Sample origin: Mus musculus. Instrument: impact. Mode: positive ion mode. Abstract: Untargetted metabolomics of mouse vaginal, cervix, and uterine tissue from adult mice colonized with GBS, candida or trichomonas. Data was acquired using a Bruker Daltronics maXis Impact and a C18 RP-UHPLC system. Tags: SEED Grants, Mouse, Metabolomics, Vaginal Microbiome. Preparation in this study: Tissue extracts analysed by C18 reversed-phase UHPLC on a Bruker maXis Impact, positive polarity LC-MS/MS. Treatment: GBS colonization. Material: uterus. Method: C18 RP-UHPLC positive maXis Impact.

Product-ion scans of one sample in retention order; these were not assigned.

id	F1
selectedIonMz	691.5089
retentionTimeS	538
#m/z (Th), Relative intensity
184.0743, 0.02
311.2927, 0.25
339.2847, 0.01
353.1862, 0.01
353.2268, 0.10
354.2278, 0.02
409.2534, 0.07
410.2552, 0.01
447.2997, 0.01
563.3785, 0.01
688.3962, 0.01
688.4789, 0.05
688.7330, 0.01
688.7814, 0.02
689.1072, 0.03
689.4150, 0.02
689.4781, 0.08
691.5082, 1.00
//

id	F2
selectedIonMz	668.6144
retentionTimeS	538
#m/z (Th), Relative intensity
283.2628, 1.00
284.2657, 0.22
285.2712, 0.03
297.2783, 0.02
311.2344, 0.02
311.2934, 0.97
312.2977, 0.24
317.2094, 0.02
373.2333, 0.03
644.7570, 0.03
645.0894, 0.02
665.4921, 0.44
666.4973, 0.28
668.6163, 0.55
//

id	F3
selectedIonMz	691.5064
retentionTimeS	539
#m/z (Th), Relative intensity
117.0915, 0.02
184.0714, 0.05
226.9474, 0.01
311.2921, 0.32
313.2030, 0.02
353.2283, 0.07
359.2382, 0.01
389.2515, 0.01
409.2596, 0.06
447.2854, 0.03
505.3324, 0.02
563.3766, 0.03
564.3865, 0.02
621.4096, 0.01
688.4382, 0.02
688.4801, 0.05
689.4913, 0.10
691.5084, 1.00
//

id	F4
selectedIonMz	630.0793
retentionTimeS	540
#m/z (Th), Relative intensity
226.9506, 0.13
299.0627, 0.12
355.0593, 0.07
356.0720, 0.08
357.0719, 0.09
520.7607, 0.07
561.3730, 0.08
627.3768, 0.07
630.0786, 1.00
//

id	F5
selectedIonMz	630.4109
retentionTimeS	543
#m/z (Th), Relative intensity
226.9504, 0.14
288.9229, 0.07
450.7928, 0.09
490.8107, 0.05
630.4119, 1.00
//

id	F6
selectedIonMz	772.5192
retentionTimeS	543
#m/z (Th), Relative intensity
184.0728, 1.00
185.0770, 0.05
195.0049, 0.03
226.9489, 0.03
756.5502, 0.12
757.5528, 0.03
769.4780, 0.02
772.5237, 0.28
//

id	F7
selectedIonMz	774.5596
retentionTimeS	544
#m/z (Th), Relative intensity
184.0726, 1.00
185.0750, 0.06
756.5526, 0.09
757.5523, 0.04
772.5229, 0.25
773.0223, 0.20
//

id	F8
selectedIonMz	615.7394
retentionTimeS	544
#m/z (Th), Relative intensity
126.0544, 0.16
144.0673, 0.08
186.0754, 0.13
204.0865, 0.09
264.2665, 0.32
265.2726, 0.09
282.2825, 0.10
520.5073, 0.06
615.7355, 1.00
//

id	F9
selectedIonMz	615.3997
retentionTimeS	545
#m/z (Th), Relative intensity
126.0564, 0.05
127.0378, 0.05
138.0543, 0.08
144.0629, 0.07
184.0766, 0.04
186.0774, 0.07
252.2706, 0.04
264.2667, 0.19
265.2740, 0.05
615.4013, 1.00
//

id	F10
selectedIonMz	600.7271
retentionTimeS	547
#m/z (Th), Relative intensity
598.3962, 0.05
600.7260, 1.00
//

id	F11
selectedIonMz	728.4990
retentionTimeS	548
#m/z (Th), Relative intensity
184.0732, 0.22
339.2886, 0.14
340.2881, 0.03
585.4802, 0.05
586.4908, 0.03
589.5486, 0.03
726.5465, 0.03
728.4942, 1.00
//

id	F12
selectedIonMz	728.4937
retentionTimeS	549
#m/z (Th), Relative intensity
184.0719, 0.14
339.2876, 0.08
341.3085, 0.02
480.8220, 0.02
550.7766, 0.03
585.4796, 0.02
725.4515, 0.02
728.4935, 1.00
//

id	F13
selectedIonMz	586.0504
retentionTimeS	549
#m/z (Th), Relative intensity
226.9500, 0.04
451.2416, 0.04
558.0112, 0.04
586.0503, 1.00
//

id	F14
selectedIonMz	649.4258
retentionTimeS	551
#m/z (Th), Relative intensity
184.0727, 0.15
242.9222, 0.07
647.0662, 0.06
647.4083, 0.09
649.4243, 1.00
//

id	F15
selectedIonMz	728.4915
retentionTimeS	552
#m/z (Th), Relative intensity
184.0717, 0.07
186.1275, 0.01
311.2899, 0.01
339.2870, 0.04
341.2974, 0.02
392.2938, 0.01
505.3344, 0.01
550.7682, 0.01
725.4500, 0.01
728.4922, 1.00
//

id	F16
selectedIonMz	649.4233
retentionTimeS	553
#m/z (Th), Relative intensity
184.0707, 0.05
226.9481, 0.06
283.2603, 0.09
311.2917, 0.09
330.8875, 0.13
348.8927, 0.05
398.8669, 0.05
451.3768, 0.05
490.8079, 0.07
520.7794, 0.04
647.4510, 0.07
649.4207, 1.00
//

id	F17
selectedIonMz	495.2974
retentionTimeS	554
#m/z (Th), Relative intensity
90.9767, 0.03
158.9618, 0.06
226.9507, 0.04
360.8519, 0.01
400.8485, 0.02
495.2948, 1.00
//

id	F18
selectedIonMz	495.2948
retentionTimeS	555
#m/z (Th), Relative intensity
90.9771, 0.08
158.9644, 0.10
226.9480, 0.08
360.8502, 0.03
382.8249, 0.03
400.8419, 0.04
495.2961, 1.00
//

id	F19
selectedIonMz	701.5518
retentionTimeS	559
#m/z (Th), Relative intensity
184.0718, 1.00
185.0742, 0.07
226.9500, 0.05
311.2947, 0.03
312.2961, 0.04
698.1220, 0.11
698.4529, 0.13
698.7874, 0.10
699.1238, 0.06
701.5505, 0.03
//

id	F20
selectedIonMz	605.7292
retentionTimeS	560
#m/z (Th), Relative intensity
104.1056, 0.04
184.0725, 0.19
352.8260, 0.03
602.4581, 0.03
605.7311, 1.00
//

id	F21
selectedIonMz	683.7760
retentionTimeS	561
#m/z (Th), Relative intensity
184.0718, 0.05
283.2593, 0.09
297.2741, 0.09
311.2913, 0.22
399.3603, 0.04
680.7562, 0.04
681.0917, 0.07
683.7771, 1.00
//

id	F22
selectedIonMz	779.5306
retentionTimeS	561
#m/z (Th), Relative intensity
146.9796, 0.12
184.0713, 0.93
226.9496, 0.05
577.5144, 0.08
598.5455, 0.05
599.4926, 0.09
622.4865, 0.07
722.5347, 0.06
723.4771, 0.10
723.5234, 0.06
758.5595, 0.08
776.1725, 0.19
776.4982, 0.29
776.8399, 0.15
777.1681, 0.11
777.4889, 0.05
777.5625, 0.05
779.5236, 1.00
//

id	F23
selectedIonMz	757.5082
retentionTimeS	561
#m/z (Th), Relative intensity
86.0963, 0.03
146.9771, 0.02
184.0719, 1.00
185.0735, 0.04
551.5036, 0.03
697.4651, 0.03
754.4919, 0.02
757.5124, 0.91
//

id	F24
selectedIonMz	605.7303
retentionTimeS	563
#m/z (Th), Relative intensity
104.1067, 0.06
184.0713, 0.24
265.9549, 0.04
602.4491, 0.06
603.4167, 0.04
603.4572, 0.04
605.7290, 1.00
//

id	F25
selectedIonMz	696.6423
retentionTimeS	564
#m/z (Th), Relative intensity
184.0714, 0.48
226.9532, 0.02
311.2915, 1.00
312.2934, 0.23
313.2978, 0.04
693.1121, 0.05
693.4421, 0.07
693.5194, 0.09
694.5167, 0.06
696.6400, 0.26
//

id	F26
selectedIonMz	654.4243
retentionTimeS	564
#m/z (Th), Relative intensity
283.2588, 0.20
284.2635, 0.05
311.2927, 0.20
362.8513, 0.05
370.3274, 0.11
398.3572, 0.11
520.7714, 0.04
651.4053, 0.09
654.4280, 1.00
//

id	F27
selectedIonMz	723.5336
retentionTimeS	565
#m/z (Th), Relative intensity
86.0951, 0.08
146.9804, 0.30
184.0722, 1.00
226.9521, 0.06
279.2673, 0.05
500.4712, 0.05
522.7712, 0.05
540.4657, 0.80
541.4723, 0.33
664.4619, 0.57
665.4596, 0.24
698.1107, 0.04
698.4576, 0.06
698.7715, 0.05
720.4841, 0.05
720.5823, 0.05
721.4722, 0.09
723.5323, 0.35
//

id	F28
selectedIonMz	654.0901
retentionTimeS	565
#m/z (Th), Relative intensity
226.9547, 0.09
283.2625, 0.25
284.2584, 0.06
311.2925, 0.28
312.2985, 0.05
370.3306, 0.08
398.3571, 0.11
651.7368, 0.10
654.0936, 1.00
//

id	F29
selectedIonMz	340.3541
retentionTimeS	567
#m/z (Th), Relative intensity
88.0756, 0.11
184.0719, 0.03
338.3388, 0.05
340.3550, 1.00
//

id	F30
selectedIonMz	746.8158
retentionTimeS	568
#m/z (Th), Relative intensity
184.0307, 0.03
184.0714, 1.00
185.0754, 0.11
359.2560, 0.04
585.4769, 0.03
743.5697, 0.03
746.8202, 0.31
//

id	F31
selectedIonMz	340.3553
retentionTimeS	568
#m/z (Th), Relative intensity
88.0752, 0.15
184.0712, 0.02
338.3412, 0.04
340.3536, 1.00
//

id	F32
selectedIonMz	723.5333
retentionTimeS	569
#m/z (Th), Relative intensity
86.0950, 0.07
146.9812, 0.16
184.0709, 0.87
500.4749, 0.08
540.4689, 1.00
541.4716, 0.33
542.4769, 0.05
664.3537, 0.05
664.4634, 0.61
665.4603, 0.34
666.4754, 0.06
703.1318, 0.14
703.4648, 0.10
720.5275, 0.10
720.9653, 0.06
721.4727, 0.06
721.5839, 0.08
723.5256, 0.41
//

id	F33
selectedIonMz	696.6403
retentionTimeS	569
#m/z (Th), Relative intensity
125.0013, 0.02
184.0718, 0.50
226.9512, 0.02
262.2550, 0.04
311.2408, 0.04
311.2911, 1.00
312.2951, 0.22
339.3314, 0.02
638.4467, 0.03
693.1115, 0.05
693.4520, 0.06
693.5205, 0.03
694.4512, 0.02
694.5099, 0.02
696.6418, 0.30
//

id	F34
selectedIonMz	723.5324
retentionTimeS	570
#m/z (Th), Relative intensity
86.0980, 0.08
146.9805, 0.06
184.0713, 1.00
185.0758, 0.11
226.9450, 0.07
390.8570, 0.07
540.4662, 0.67
541.4729, 0.42
542.4866, 0.07
664.4564, 0.67
665.4586, 0.37
702.7939, 0.14
703.1249, 0.08
703.4639, 0.07
720.5424, 0.12
721.4702, 0.06
721.5260, 0.10
723.5338, 0.42
//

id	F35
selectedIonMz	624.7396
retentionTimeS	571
#m/z (Th), Relative intensity
393.9665, 0.02
455.9810, 0.02
475.9849, 0.02
477.9811, 0.04
539.9995, 0.10
558.0081, 0.03
622.0198, 1.00
623.0225, 0.18
624.7391, 0.07
//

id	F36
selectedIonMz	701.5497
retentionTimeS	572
#m/z (Th), Relative intensity
124.9995, 0.03
158.9624, 0.03
184.0710, 1.00
185.0736, 0.08
226.9500, 0.12
311.2917, 0.02
312.2953, 0.04
362.9218, 0.03
698.6498, 0.02
//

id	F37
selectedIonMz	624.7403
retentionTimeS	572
#m/z (Th), Relative intensity
475.9854, 0.02
477.9803, 0.04
539.9971, 0.10
558.0090, 0.04
622.0184, 1.00
623.0218, 0.16
624.7385, 0.08
//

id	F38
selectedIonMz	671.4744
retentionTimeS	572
#m/z (Th), Relative intensity
184.0714, 0.06
265.9604, 0.03
283.2603, 1.00
284.2639, 0.21
311.2903, 0.84
312.2933, 0.19
335.2181, 0.09
391.2436, 0.03
490.8004, 0.04
668.6076, 0.39
668.7655, 0.06
669.1053, 0.09
669.4299, 0.13
669.6144, 0.21
669.7777, 0.05
671.4751, 0.99
//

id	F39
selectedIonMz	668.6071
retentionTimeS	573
#m/z (Th), Relative intensity
226.9486, 0.06
283.2072, 0.04
283.2599, 1.00
284.2622, 0.17
285.2633, 0.04
311.2905, 0.97
312.2935, 0.22
335.2162, 0.10
337.2672, 0.05
391.2406, 0.06
665.4619, 0.03
668.6079, 0.55
//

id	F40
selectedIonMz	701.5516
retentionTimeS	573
#m/z (Th), Relative intensity
124.9968, 0.02
158.9623, 0.04
184.0712, 1.00
185.0735, 0.07
226.9480, 0.15
311.2876, 0.02
312.2898, 0.04
313.2988, 0.02
//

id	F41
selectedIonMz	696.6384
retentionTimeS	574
#m/z (Th), Relative intensity
184.0713, 0.34
226.9503, 0.03
311.2908, 1.00
312.2935, 0.21
313.2939, 0.02
490.8031, 0.02
673.4442, 0.02
674.1044, 0.02
693.4487, 0.03
696.6408, 0.27
//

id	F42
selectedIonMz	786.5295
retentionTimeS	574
#m/z (Th), Relative intensity
120.9644, 0.04
124.9995, 0.03
146.9802, 0.02
164.0071, 0.06
184.0713, 1.00
185.0741, 0.08
341.3009, 0.02
420.8487, 0.03
603.5287, 0.04
605.5384, 0.09
606.5431, 0.02
625.5062, 0.03
643.4693, 0.05
644.4630, 0.03
741.4485, 0.03
783.5689, 0.03
784.4801, 0.04
786.5276, 0.78
//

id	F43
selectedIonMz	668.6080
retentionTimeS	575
#m/z (Th), Relative intensity
158.9622, 0.03
226.9491, 0.05
283.2599, 0.86
284.2639, 0.17
311.2480, 0.04
311.2899, 1.00
312.2930, 0.20
313.2938, 0.02
333.2016, 0.04
335.2151, 0.02
391.2411, 0.05
625.0779, 0.03
665.4146, 0.04
668.6044, 0.41
//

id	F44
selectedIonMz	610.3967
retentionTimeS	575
#m/z (Th), Relative intensity
104.1064, 0.05
158.9633, 0.03
184.0709, 0.15
200.9482, 0.03
362.8568, 0.03
608.4564, 0.03
610.3974, 1.00
//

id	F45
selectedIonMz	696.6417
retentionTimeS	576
#m/z (Th), Relative intensity
184.0714, 0.23
226.9493, 0.03
311.2903, 1.00
312.2945, 0.21
313.2935, 0.02
673.4341, 0.03
673.7636, 0.05
674.1143, 0.03
674.7816, 0.03
696.6400, 0.28
//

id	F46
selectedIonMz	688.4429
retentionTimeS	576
#m/z (Th), Relative intensity
158.9621, 0.04
226.9471, 0.05
250.2473, 0.07
685.4312, 0.06
688.4474, 1.00
//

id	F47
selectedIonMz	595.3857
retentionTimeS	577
#m/z (Th), Relative intensity
90.9755, 0.06
184.0733, 0.04
184.8869, 0.09
226.9523, 0.05
240.9153, 0.06
252.8718, 0.05
322.8604, 0.06
595.3916, 1.00
//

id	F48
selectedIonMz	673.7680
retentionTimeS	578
#m/z (Th), Relative intensity
184.0717, 0.08
226.9503, 0.07
265.9626, 0.07
284.2590, 0.07
311.2924, 0.06
312.2949, 0.07
335.2141, 0.06
391.2374, 0.04
670.4672, 0.15
670.6188, 0.06
671.4054, 0.05
671.4757, 0.18
672.1787, 0.05
673.7705, 1.00
//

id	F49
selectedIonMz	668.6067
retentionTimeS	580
#m/z (Th), Relative intensity
158.9603, 0.04
226.9503, 0.12
283.2137, 0.04
283.2585, 0.98
284.2613, 0.27
285.2748, 0.04
297.2765, 0.04
311.2888, 1.00
312.2924, 0.22
333.1959, 0.10
334.2066, 0.04
389.2260, 0.04
476.3028, 0.04
490.8042, 0.04
644.4092, 0.07
644.7595, 0.05
666.3826, 0.05
668.6061, 0.53
//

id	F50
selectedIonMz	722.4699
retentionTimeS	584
#m/z (Th), Relative intensity
146.9784, 0.09
158.9596, 0.04
184.0694, 0.75
226.9477, 0.04
385.2718, 0.07
490.8052, 0.08
491.7974, 0.05
540.4651, 0.18
541.4696, 0.08
664.4474, 0.20
665.4606, 0.09
719.4453, 0.06
722.4675, 1.00
//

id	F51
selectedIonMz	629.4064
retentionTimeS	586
#m/z (Th), Relative intensity
90.9772, 0.03
158.9627, 0.07
226.9474, 0.15
240.9139, 0.04
627.9004, 0.09
629.4125, 1.00
//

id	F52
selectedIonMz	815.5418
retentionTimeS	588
#m/z (Th), Relative intensity
184.0709, 0.34
185.0727, 0.03
207.9939, 0.11
605.5303, 0.02
627.5306, 0.03
673.4995, 0.03
812.5233, 0.03
813.5170, 0.04
815.5486, 1.00
//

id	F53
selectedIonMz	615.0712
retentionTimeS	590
#m/z (Th), Relative intensity
322.8571, 0.04
362.8221, 0.05
613.4361, 0.10
615.0690, 1.00
//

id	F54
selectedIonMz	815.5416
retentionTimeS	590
#m/z (Th), Relative intensity
184.0698, 0.32
185.0772, 0.03
207.9937, 0.14
226.9450, 0.03
606.5476, 0.02
812.5320, 0.07
813.5070, 0.03
815.5481, 1.00
//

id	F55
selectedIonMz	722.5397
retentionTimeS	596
#m/z (Th), Relative intensity
184.0710, 0.13
226.9488, 0.06
492.8063, 0.02
540.4655, 0.03
655.4765, 0.05
663.7610, 0.02
664.1035, 0.02
719.4761, 0.03
720.4754, 0.02
722.5417, 1.00
//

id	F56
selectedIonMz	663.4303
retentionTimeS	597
#m/z (Th), Relative intensity
90.9744, 0.04
158.9608, 0.10
226.9476, 0.14
252.8745, 0.08
283.2595, 0.15
311.2904, 0.15
660.3994, 0.04
661.3961, 0.06
663.4306, 1.00
//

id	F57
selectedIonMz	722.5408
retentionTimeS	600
#m/z (Th), Relative intensity
184.0710, 0.25
226.9490, 0.17
490.8058, 0.03
540.4692, 0.05
653.4668, 0.03
697.7960, 0.04
722.5404, 1.00
//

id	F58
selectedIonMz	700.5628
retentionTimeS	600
#m/z (Th), Relative intensity
158.9627, 0.13
184.0721, 0.18
226.9474, 0.72
252.2657, 0.13
264.2647, 1.00
265.2681, 0.26
282.2759, 0.14
294.9398, 0.07
311.2899, 0.33
312.2938, 0.33
362.9211, 0.11
520.5006, 0.10
682.5488, 0.07
697.4669, 0.17
697.6470, 0.16
697.7889, 0.14
698.1275, 0.12
698.4777, 0.07
//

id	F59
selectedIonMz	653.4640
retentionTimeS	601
#m/z (Th), Relative intensity
90.9760, 0.05
158.9619, 0.08
226.9455, 0.13
242.9204, 0.04
243.9396, 0.09
283.2596, 0.11
311.2859, 0.15
317.2059, 0.19
370.3276, 0.04
373.2316, 0.07
398.3590, 0.08
490.7945, 0.06
634.4288, 0.04
649.7582, 0.06
650.0901, 0.08
650.4340, 0.06
651.0775, 0.06
653.4623, 1.00
//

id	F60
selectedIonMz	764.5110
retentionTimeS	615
#m/z (Th), Relative intensity
81.0690, 0.04
133.1007, 0.04
158.9608, 0.04
164.0041, 0.06
173.1373, 0.04
216.9226, 0.04
226.9495, 0.18
239.2327, 0.06
313.2644, 0.05
354.2724, 0.05
623.4960, 1.00
624.4973, 0.46
625.5065, 0.07
760.8323, 0.08
761.1590, 0.16
761.4956, 0.11
761.8408, 0.08
762.4999, 0.04
//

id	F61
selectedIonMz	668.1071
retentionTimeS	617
#m/z (Th), Relative intensity
90.9753, 0.10
158.9636, 0.29
226.9485, 0.43
283.2616, 0.89
284.2639, 0.23
294.9414, 0.05
311.2918, 1.00
312.2951, 0.29
668.1039, 0.60
//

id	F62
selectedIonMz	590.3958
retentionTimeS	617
#m/z (Th), Relative intensity
216.9169, 0.04
226.9458, 0.04
252.8701, 0.06
362.8527, 0.04
390.8453, 0.05
587.5406, 0.17
588.5452, 0.09
590.3918, 1.00
//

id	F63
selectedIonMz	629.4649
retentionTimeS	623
#m/z (Th), Relative intensity
90.9776, 0.11
158.9608, 0.14
218.9180, 0.04
226.9489, 0.23
317.2034, 0.19
373.2289, 0.18
558.4808, 0.26
559.4827, 0.08
560.4750, 0.05
629.4670, 1.00
//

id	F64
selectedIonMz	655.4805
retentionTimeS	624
#m/z (Th), Relative intensity
158.9637, 0.03
216.9202, 0.02
226.9493, 0.10
243.9385, 0.04
283.2599, 0.09
284.2621, 0.03
311.2899, 0.10
312.2948, 0.04
317.2056, 0.17
319.2173, 0.03
339.2850, 0.03
370.3308, 0.03
373.2328, 0.09
390.8487, 0.02
398.3571, 0.04
653.4298, 0.04
653.7596, 0.06
655.4818, 1.00
//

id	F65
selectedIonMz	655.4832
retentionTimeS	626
#m/z (Th), Relative intensity
158.9617, 0.06
226.9479, 0.14
243.9371, 0.05
283.2573, 0.11
311.2897, 0.14
312.2946, 0.07
317.2049, 0.21
370.3292, 0.10
373.2317, 0.09
398.3604, 0.04
653.4341, 0.06
653.7611, 0.10
655.4824, 1.00
//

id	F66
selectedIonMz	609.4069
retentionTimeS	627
#m/z (Th), Relative intensity
129.9864, 0.06
158.9610, 0.07
197.9768, 0.04
226.9534, 0.09
265.9617, 0.07
609.4047, 1.00
//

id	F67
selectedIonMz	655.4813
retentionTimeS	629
#m/z (Th), Relative intensity
283.2672, 0.03
311.2875, 0.04
312.2938, 0.02
317.2044, 0.24
319.2200, 0.02
339.2852, 0.04
373.2302, 0.05
374.2371, 0.02
398.3588, 0.03
653.4582, 0.03
655.4818, 1.00
//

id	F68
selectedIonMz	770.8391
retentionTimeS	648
#m/z (Th), Relative intensity
90.9774, 0.05
158.9644, 0.19
226.9497, 1.00
227.9515, 0.03
265.9614, 0.03
294.9356, 0.11
362.9212, 0.24
430.9084, 0.13
431.9184, 0.02
498.8957, 0.03
501.3029, 0.02
770.8395, 0.05
//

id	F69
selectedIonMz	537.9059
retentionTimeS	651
#m/z (Th), Relative intensity
129.9860, 0.06
252.2662, 0.12
264.2664, 1.00
265.2693, 0.16
265.9594, 0.02
282.2766, 0.18
283.2842, 0.03
502.4940, 0.02
520.5065, 0.04
//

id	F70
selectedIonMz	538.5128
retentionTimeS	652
#m/z (Th), Relative intensity
129.9862, 0.04
158.9626, 0.02
252.2671, 0.12
253.2699, 0.04
264.2662, 1.00
265.2705, 0.22
282.2768, 0.19
283.2804, 0.04
520.5064, 0.03
//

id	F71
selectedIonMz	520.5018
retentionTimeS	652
#m/z (Th), Relative intensity
184.8854, 0.04
252.2655, 0.09
256.2617, 0.05
264.2665, 1.00
265.2703, 0.34
282.2778, 0.19
283.2826, 0.07
//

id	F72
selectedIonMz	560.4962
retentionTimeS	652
#m/z (Th), Relative intensity
90.9754, 0.06
158.9630, 0.08
218.9180, 0.06
226.9513, 0.05
240.9188, 0.06
308.9009, 0.04
560.4962, 1.00
//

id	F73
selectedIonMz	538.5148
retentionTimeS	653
#m/z (Th), Relative intensity
129.9870, 0.04
197.9717, 0.02
252.2663, 0.12
253.2716, 0.03
264.2666, 1.00
265.2705, 0.19
282.2771, 0.19
283.2803, 0.04
520.5063, 0.03
//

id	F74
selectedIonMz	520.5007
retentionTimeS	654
#m/z (Th), Relative intensity
216.9217, 0.03
252.2668, 0.05
264.2669, 1.00
265.2714, 0.14
282.2766, 0.15
283.2781, 0.05
517.3690, 0.04
//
